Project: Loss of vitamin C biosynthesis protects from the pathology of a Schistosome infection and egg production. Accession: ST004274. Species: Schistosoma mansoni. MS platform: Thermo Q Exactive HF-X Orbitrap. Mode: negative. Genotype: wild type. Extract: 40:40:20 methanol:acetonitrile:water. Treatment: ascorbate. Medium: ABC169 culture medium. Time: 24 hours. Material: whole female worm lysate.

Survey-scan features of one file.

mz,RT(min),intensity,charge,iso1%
253.145,1.24,9.5e7,1,14
209.155,1.24,8.5e7,1,12
292.083,1.24,3.7e7,1,17
169.123,1.24,1.3e7,-,-
187.134,1.24,8.9e6,-,-
227.165,1.24,6.7e6,-,-
215.165,1.24,5.7e6,1,19
838.562,1.24,4.6e6,1,51
248.093,1.24,4.5e6,-,-
201.150,1.24,3.5e6,-,-
215.129,1.24,3.3e6,-,-
229.145,1.24,3.0e6,1,19
836.546,1.24,2.3e6,-,-
350.197,1.24,2.3e6,-,-
213.150,1.26,2.4e7,1,11
227.129,1.26,7.2e6,1,19
285.207,1.26,4.0e6,-,-
135.971,1.26,3.9e6,-,-
101.061,1.26,3.6e6,-,-
219.103,1.26,2.4e6,-,-
157.123,1.28,3.3e8,1,9
155.108,1.28,1.4e8,1,8
192.049,1.28,1.0e8,1,9
248.080,1.28,8.6e7,2,23
333.092,1.28,5.2e7,1,15
289.102,1.28,1.9e7,1,12
255.088,1.28,1.6e7,2,17
199.134,1.28,1.2e7,1,10
241.072,1.28,6.1e6,-,-
262.096,1.28,5.8e6,-,-
241.145,1.28,5.7e6,-,-
169.087,1.28,5.4e6,-,-
249.078,1.28,4.9e6,2,33
277.156,1.28,4.5e6,-,-
221.082,1.28,3.4e6,-,-
187.007,1.28,3.1e6,-,-
243.160,1.28,3.0e6,-,-
158.130,1.28,2.8e6,-,-
201.113,1.28,2.7e6,-,-
117.035,1.28,2.5e6,-,-
125.097,1.28,2.4e6,-,-
599.320,1.30,5.8e7,1,26
143.108,1.30,4.3e7,1,7
480.310,1.30,1.0e7,1,27
582.378,1.30,1.0e7,-,-
173.118,1.30,1.0e7,1,9
185.118,1.30,7.0e6,-,-
436.283,1.30,6.8e6,1,26
127.076,1.30,6.0e6,-,-
113.061,1.30,5.4e6,-,-
141.092,1.30,4.7e6,-,-
99.045,1.30,3.6e6,-,-
384.972,1.30,3.5e6,-,-
597.304,1.30,3.4e6,-,-
619.289,1.30,3.3e6,1,27
464.315,1.30,3.2e6,-,-
506.325,1.30,3.0e6,-,-
177.092,1.30,2.4e6,-,-
159.103,1.30,2.4e6,-,-
243.124,1.30,2.4e6,-,-
462.299,1.30,2.4e6,-,-
135.045,1.32,2.2e8,1,8
115.076,1.32,7.8e7,-,-
129.092,1.32,7.4e7,-,-
171.103,1.32,2.4e7,1,9
185.082,1.32,1.3e7,1,10
99.009,1.32,7.9e6,-,-
143.071,1.32,6.7e6,-,-
145.087,1.32,6.3e6,-,-
187.098,1.32,5.4e6,-,-
199.098,1.32,4.2e6,-,-
163.076,1.32,3.6e6,-,-
149.061,1.32,3.6e6,-,-
215.093,1.32,3.1e6,-,-
151.076,1.32,3.0e6,-,-
173.082,1.32,2.9e6,-,-
155.110,1.33,7.0e6,-,-
131.035,1.37,5.1e6,-,-
129.056,1.39,1.2e7,-,-
141.017,1.39,6.1e6,1,4
218.103,1.39,4.7e6,-,-
121.029,1.39,3.5e6,-,-
99.009,1.41,6.1e6,-,-
129.092,1.50,4.1e6,-,-
87.045,1.50,4.1e6,-,-
101.061,1.54,1.4e7,-,-
89.024,1.54,2.5e6,-,-
101.061,1.58,1.1e7,-,-
119.035,1.62,8.2e6,-,-
87.045,1.64,6.1e6,-,-
283.264,1.66,3.9e7,1,19
256.236,1.68,1.8e7,-,-
87.045,1.79,6.1e6,-,-
135.045,1.81,7.0e7,-,-
114.936,1.81,5.8e6,-,-
128.035,1.81,5.7e6,1,5
116.934,1.87,4.1e6,-,-
94.981,1.92,1.3e7,-,-
119.035,1.92,4.3e6,-,-
255.233,1.94,1.0e8,1,18
